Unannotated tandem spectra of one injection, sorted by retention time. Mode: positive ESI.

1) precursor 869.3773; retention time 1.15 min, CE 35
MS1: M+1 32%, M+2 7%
456.1714/1 455.1698/100 454.1727/81 453.1693/56

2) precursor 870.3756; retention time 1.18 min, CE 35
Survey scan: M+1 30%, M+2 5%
456.1720/81 455.1700/100 454.1727/48 453.1694/24

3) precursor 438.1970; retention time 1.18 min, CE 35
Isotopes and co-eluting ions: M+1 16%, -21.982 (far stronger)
438.1985/100 420.3686/2 288.8857/2 240.2950/2 239.1494/5 133.0864/4 92.1129/2 89.0629/2 89.0599/7 73.9928/2

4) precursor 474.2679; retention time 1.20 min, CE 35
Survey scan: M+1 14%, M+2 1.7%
60.0641/7 60.0577/2 59.0608/100

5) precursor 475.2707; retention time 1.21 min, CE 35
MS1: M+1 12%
339.2906/1 155.0108/1 137.0000/1 60.0641/11 60.0577/4 59.0608/100

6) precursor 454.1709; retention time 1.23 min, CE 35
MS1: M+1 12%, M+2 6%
454.1726/100 453.1693/16

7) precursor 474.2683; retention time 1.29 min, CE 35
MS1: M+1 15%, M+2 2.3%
60.0641/7 60.0578/3 59.0608/100

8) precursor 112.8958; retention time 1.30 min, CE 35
97.2668/79 90.4877/85 86.8664/79 83.6095/100 56.2818/86 50.5971/72

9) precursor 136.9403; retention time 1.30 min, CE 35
81.0702/100 73.0158/75 71.9165/84

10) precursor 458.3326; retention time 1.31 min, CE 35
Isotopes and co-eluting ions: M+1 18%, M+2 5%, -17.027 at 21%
338.0223/55 295.0887/70 291.7032/58 186.0212/52 150.0034/82 149.9955/82 149.9790/85 133.0863/85 108.0583/53 102.0915/79 89.0600/100 59.0606/66 59.0495/74 57.0338/60

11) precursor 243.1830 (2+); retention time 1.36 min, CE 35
424.3079/6 303.2006/5 302.1973/31 243.1838/37 128.1075/4 123.1174/28 103.0951/5 102.0919/100 95.0861/3 84.0812/10 81.0703/17 67.0546/2 62.0605/13 58.0654/2

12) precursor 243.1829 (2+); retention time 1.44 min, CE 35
424.3070/7 303.2008/5 302.1975/33 243.1839/34 173.5628/4 173.5525/10 173.5311/13 128.1074/4 123.1174/27 103.0950/5 102.0918/100 84.0811/8 81.0703/17 62.0604/14

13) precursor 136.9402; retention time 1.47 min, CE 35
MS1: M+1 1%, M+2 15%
95.0859/95 81.0703/100 78.9863/60

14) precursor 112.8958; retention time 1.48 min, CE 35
112.8964/100 77.8738/22 62.7393/20 50.2224/23

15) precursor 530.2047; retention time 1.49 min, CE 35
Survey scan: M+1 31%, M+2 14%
530.2073/100 308.2982/22 306.1427/21 150.0028/35 149.9928/37 149.9755/21 149.9657/27 149.0798/22 143.8289/22 136.1721/24 114.8934/41 112.8960/62 92.1080/26 56.0416/22

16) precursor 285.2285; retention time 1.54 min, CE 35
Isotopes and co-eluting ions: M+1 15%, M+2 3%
260.3643/4 234.4617/4 161.5228/3 112.8961/7 112.4596/3 112.3143/3 108.6742/4 100.8862/3 82.3660/4 70.5339/3 59.4918/4 59.0608/100 53.2340/4 51.8697/4

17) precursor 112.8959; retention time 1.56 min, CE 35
112.8961/100 55.0785/24

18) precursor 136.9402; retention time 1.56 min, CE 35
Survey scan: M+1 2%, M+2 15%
132.9151/67 125.9503/70 122.0842/71 81.0703/100

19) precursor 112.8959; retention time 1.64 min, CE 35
112.8960/100 71.0427/23 59.8952/21

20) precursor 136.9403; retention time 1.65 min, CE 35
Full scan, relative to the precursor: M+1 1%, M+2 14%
94.9425/72 81.0702/100 75.0627/73 66.9365/76 53.0638/70 52.9919/67

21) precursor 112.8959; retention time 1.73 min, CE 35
112.8961/100 90.9447/32 77.8779/33 61.9894/31

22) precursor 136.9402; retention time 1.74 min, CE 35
119.0352/100 80.9810/89

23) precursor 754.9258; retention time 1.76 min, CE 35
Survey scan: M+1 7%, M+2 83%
381.9073/57 379.9103/57 328.9042/37 326.9067/55 324.9099/22 273.9035/29 271.9062/16 222.8975/14 220.9002/51 218.9030/48 131.9200/38 129.9228/100 114.8939/23 112.8963/60

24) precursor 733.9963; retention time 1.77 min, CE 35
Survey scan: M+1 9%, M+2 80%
360.9781/56 358.9810/57 356.9844/13 307.9748/44 305.9777/70 303.9804/34 252.9739/18 250.9766/12 199.9707/44 197.9736/44 110.9905/33 108.9934/100 93.9639/23 91.9669/75

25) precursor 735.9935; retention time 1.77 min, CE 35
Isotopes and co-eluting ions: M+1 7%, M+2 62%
362.9745/30 360.9779/61 358.9808/40 309.9719/21 307.9745/56 305.9778/68 252.9745/21 201.9676/19 199.9705/46 197.9732/23 110.9906/46 108.9934/100 93.9639/20 91.9668/56

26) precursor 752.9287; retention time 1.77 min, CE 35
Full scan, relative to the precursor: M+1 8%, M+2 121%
381.9075/26 379.9110/66 377.9139/35 328.9043/14 326.9066/58 324.9098/38 273.9035/29 271.9067/13 220.9000/42 218.9026/48 131.9198/23 129.9228/100 114.8933/16 112.8962/86

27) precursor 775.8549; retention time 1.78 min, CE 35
536.7621/11 402.8372/35 400.8394/48 349.8336/22 347.8353/55 301.1908/12 296.7372/11 294.8335/27 241.8296/100 239.8324/55 224.7458/11 188.8261/64 186.8287/87 89.9897/13

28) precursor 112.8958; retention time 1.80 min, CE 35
112.8960/100 89.0906/77

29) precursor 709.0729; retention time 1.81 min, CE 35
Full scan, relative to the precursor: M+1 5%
391.0553/5 389.0575/4 338.0514/30 336.0543/32 285.0481/59 283.0510/100 232.0446/5 230.0473/11 179.0411/24 177.0441/77 105.0908/4 90.0611/4 88.0641/40 71.0375/12

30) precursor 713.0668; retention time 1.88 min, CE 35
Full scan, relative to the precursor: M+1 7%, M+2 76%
340.0486/30 338.0515/35 336.0544/10 289.0422/8 287.0452/59 285.0482/100 283.0510/42 232.0446/10 181.0383/14 179.0413/63 177.0442/57 90.0611/11 88.0641/35 71.0375/14

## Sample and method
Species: Vibrio cholerae
Instrument: Thermo Fusion Orbitrap
Method: hilic pos
Material: bacterial cells
Strain: N16961 background
This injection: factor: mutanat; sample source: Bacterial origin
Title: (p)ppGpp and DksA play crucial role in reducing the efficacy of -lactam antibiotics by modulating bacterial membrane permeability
